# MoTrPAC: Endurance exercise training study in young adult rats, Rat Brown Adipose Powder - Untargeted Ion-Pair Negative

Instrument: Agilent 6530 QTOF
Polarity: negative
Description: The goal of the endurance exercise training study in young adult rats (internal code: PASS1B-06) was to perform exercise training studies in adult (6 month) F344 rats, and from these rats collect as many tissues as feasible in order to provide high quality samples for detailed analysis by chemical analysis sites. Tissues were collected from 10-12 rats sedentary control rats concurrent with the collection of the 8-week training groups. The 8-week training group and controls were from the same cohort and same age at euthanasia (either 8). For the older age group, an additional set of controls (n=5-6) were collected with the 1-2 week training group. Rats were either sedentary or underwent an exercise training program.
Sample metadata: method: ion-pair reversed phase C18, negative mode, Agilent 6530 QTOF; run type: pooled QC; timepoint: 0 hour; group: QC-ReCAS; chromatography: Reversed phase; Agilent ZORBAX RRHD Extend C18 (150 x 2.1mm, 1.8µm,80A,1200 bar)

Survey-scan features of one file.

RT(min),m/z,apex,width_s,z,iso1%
5.90,134.896,3.2e3,6,-,-
5.90,362.292,2.6e3,5,-,-
5.90,344.970,2.0e3,4,-,-
5.92,632.205,6.4e3,5,1,27
5.92,396.115,2.4e3,5,-,-
5.94,443.813,8.0e3,3,-,-
5.94,730.181,5.7e3,4,-,-
5.94,316.035,5.2e3,7,-,-
5.94,296.009,4.2e3,3,-,-
5.94,448.963,3.6e3,3,-,-
5.94,228.946,3.4e3,11,1,24
5.94,406.077,2.5e3,4,-,-
5.94,308.957,2.2e3,8,-,-
5.95,759.725,6.4e3,5,-,-
5.95,147.031,6.0e3,6,-,-
5.95,446.821,6.0e3,5,-,-
5.95,582.068,5.9e3,5,1,14
5.95,1017.969,4.5e3,7,-,-
5.95,129.021,3.7e3,10,-,-
5.95,800.002,3.6e3,6,-,-
5.95,857.702,3.4e3,5,1,31
5.95,680.045,3.3e3,5,-,-
5.95,790.657,2.6e3,4,-,-
5.95,488.877,2.6e3,5,-,-
5.95,57.036,2.2e3,6,-,-
5.95,383.047,2.2e3,7,-,-
5.95,448.817,1.9e3,5,-,-
5.95,396.003,1.9e3,5,-,-
5.97,630.818,8.5e3,5,-,-
5.97,346.297,7.9e3,5,-,-
5.97,216.930,7.9e3,6,-,-
5.97,428.849,7.0e3,6,-,-
5.97,842.736,5.5e3,5,-,-
5.97,434.865,5.2e3,8,-,-
5.97,646.782,4.5e3,7,-,-
5.97,87.010,4.0e3,6,-,-
5.97,762.733,3.6e3,6,-,-
5.97,101.026,3.2e3,5,-,-
5.97,750.775,2.9e3,7,-,-
5.97,664.757,2.9e3,5,-,-
5.97,956.677,2.2e3,5,-,-
5.97,566.780,2.1e3,5,-,-
5.97,848.752,2.1e3,6,-,-
5.97,860.710,2.0e3,5,-,-
5.97,728.793,2.0e3,6,-,-
5.97,290.946,2.0e3,15,-,-
5.97,764.730,1.9e3,5,-,-
5.97,288.997,1.8e3,5,-,-
5.99,198.919,2.4e3,8,-,-
5.99,330.873,2.2e3,8,-,-
5.99,348.197,1.9e3,4,-,-
6.00,611.145,3.7e3,10,-,-
6.00,217.004,3.6e3,4,-,-
6.00,864.718,3.3e3,6,-,-
6.00,336.888,2.2e3,9,-,-
6.02,652.799,4.2e3,6,-,-
6.02,450.830,2.2e3,8,-,-
6.02,668.764,2.1e3,6,-,-
6.02,178.885,1.8e3,8,-,-
6.04,132.901,7.6e3,17,-,-
6.04,766.741,3.2e3,8,-,-
6.04,548.807,3.0e3,8,-,-
6.04,772.758,2.3e3,4,-,-
6.04,554.822,2.3e3,8,-,-
6.04,886.700,2.2e3,4,-,-
6.05,456.011,7.5e3,10,1,35
6.05,137.892,5.7e3,16,-,-
6.05,153.869,4.6e3,17,-,-
6.05,99.926,2.8e3,11,-,-
6.05,438.941,2.4e3,15,1,40
6.05,403.944,1.9e3,14,-,-
6.07,270.797,2.2e3,9,-,-
6.14,436.944,3.2e3,17,-,-
6.15,155.866,3.7e3,16,-,-
6.15,94.926,2.1e3,11,-,-
6.17,402.947,2.3e3,14,-,-
6.19,72.944,8.0e3,18,-,-
6.19,92.928,2.7e3,12,-,-
6.19,958.973,1.9e3,24,-,-
6.24,146.867,2.9e3,9,-,-
6.24,144.870,2.2e3,11,-,-
6.30,299.007,4.5e3,4,-,-
6.30,381.009,4.2e3,4,-,-
6.30,316.980,2.7e3,6,-,-
6.32,59.015,4.1e3,5,-,-
6.32,141.017,2.2e3,7,-,-
6.32,411.020,2.0e3,3,-,-
6.34,359.027,5.2e3,3,-,-
6.34,171.028,3.0e3,4,-,-
6.34,439.097,2.1e3,5,-,-
6.37,195.812,2.2e3,5,-,-
6.39,197.808,2.3e3,5,-,-
6.40,310.045,3.6e3,9,-,-
6.40,231.968,2.1e3,6,-,-
6.42,406.318,5.3e3,6,1,30
6.42,370.224,3.6e3,7,-,-
6.44,425.067,7.0e3,9,-,-
6.44,346.047,3.9e3,6,-,-
6.44,422.059,3.9e3,9,-,-
6.44,437.022,3.6e3,9,-,-
6.44,325.008,3.2e3,9,-,-
6.44,348.985,3.2e3,6,-,-
6.44,204.049,2.9e3,6,-,-
6.44,534.070,2.2e3,5,-,-
6.44,549.033,2.1e3,6,-,-
6.45,346.990,8.1e3,6,-,-
6.45,240.050,5.8e3,5,-,-
6.45,501.051,5.3e3,5,-,-
6.45,365.044,4.3e3,6,-,-
6.45,395.055,4.2e3,7,-,-
6.45,459.004,4.2e3,6,-,-
6.45,458.059,3.8e3,5,-,-
6.45,471.040,3.8e3,8,-,-
6.45,283.042,3.7e3,5,-,-
6.45,352.063,3.5e3,4,-,-
6.45,314.980,2.1e3,16,-,-
6.47,171.028,8.6e3,9,-,-
6.47,441.031,5.0e3,6,-,-
6.47,426.994,3.8e3,6,-,-
6.47,180.921,3.3e3,7,-,-
6.47,336.965,3.2e3,8,-,-
6.47,364.990,3.0e3,5,-,-
6.47,320.999,2.7e3,6,-,-
6.47,292.935,2.6e3,4,-,-
6.47,447.048,2.5e3,8,-,-
6.47,433.011,2.3e3,5,-,-
6.47,431.023,2.3e3,4,-,-
6.47,182.918,2.3e3,9,-,-
6.47,523.033,2.1e3,6,-,-
6.47,253.031,1.8e3,8,-,-
6.49,368.972,5.4e3,9,-,-
6.49,371.005,5.2e3,11,-,-
6.49,286.969,4.5e3,10,-,-
6.49,401.015,3.0e3,6,-,-
6.49,312.971,2.8e3,8,-,-
6.49,399.065,2.7e3,7,-,-
6.49,206.961,2.5e3,12,-,-
6.49,420.965,2.3e3,10,-,-
6.49,405.003,2.1e3,13,-,-
6.49,370.968,2.0e3,6,-,-
6.50,287.053,7.3e3,6,-,-
6.50,111.021,7.0e3,6,-,-
6.50,411.020,6.5e3,11,-,-
6.50,204.966,6.4e3,9,-,-
6.50,483.020,3.9e3,8,-,-
6.50,335.034,3.1e3,10,-,-
6.50,386.979,2.9e3,5,-,-
6.50,306.953,2.8e3,10,-,-
6.50,338.962,1.9e3,8,-,-
6.52,341.022,6.1e3,9,-,-
6.52,453.009,5.6e3,7,-,-
6.52,259.022,5.6e3,21,-,-
6.52,229.012,4.4e3,7,-,-
6.52,450.975,3.6e3,9,-,-
6.52,444.962,3.3e3,12,-,-
6.52,371.033,3.3e3,13,-,-
6.52,535.009,3.2e3,17,-,-
6.52,446.988,3.0e3,9,-,-
6.52,528.995,2.8e3,15,-,-
6.52,493.022,2.5e3,15,-,-
6.52,131.916,2.3e3,33,-,-
6.52,264.904,2.1e3,8,-,-
6.52,418.965,2.1e3,10,-,-
6.52,192.959,1.9e3,19,-,-
6.52,486.948,1.8e3,11,-,-
6.54,276.941,5.2e3,21,-,-
6.54,434.944,3.2e3,9,-,-
6.54,400.972,2.8e3,6,-,-
6.54,356.991,2.1e3,7,-,-
6.54,534.912,1.9e3,5,-,-
6.54,617.016,1.8e3,14,-,-
6.55,311.015,3.0e3,7,-,-
6.55,476.961,2.6e3,7,-,-
6.55,394.964,2.5e3,16,-,-
6.55,288.964,2.1e3,8,-,-
6.55,558.947,2.1e3,7,-,-
6.55,598.955,2.1e3,8,-,-
6.55,540.963,2.0e3,8,-,-
6.55,236.948,1.9e3,6,-,-
6.57,445.010,3.1e3,13,-,-
6.57,388.956,3.0e3,9,-,-
6.57,200.955,2.8e3,13,-,-
6.57,408.987,2.4e3,11,-,-
6.57,458.925,2.4e3,12,-,-
6.57,482.975,2.3e3,9,-,-
6.57,323.003,2.2e3,7,-,-
6.57,490.983,2.0e3,8,-,-
6.59,364.966,3.3e3,6,-,-
6.59,287.024,3.3e3,8,-,-
6.59,385.002,3.2e3,7,-,-
6.59,363.011,2.3e3,10,-,-
6.59,572.988,1.9e3,5,-,-
6.60,531.092,4.2e3,7,-,-
6.60,377.054,3.7e3,7,-,-
6.60,347.044,3.6e3,4,-,-
6.60,216.854,2.8e3,20,-,-
6.60,555.085,2.6e3,8,-,-
6.60,337.027,2.1e3,6,-,-
6.60,148.980,1.9e3,12,-,-
6.60,369.026,1.8e3,9,-,-
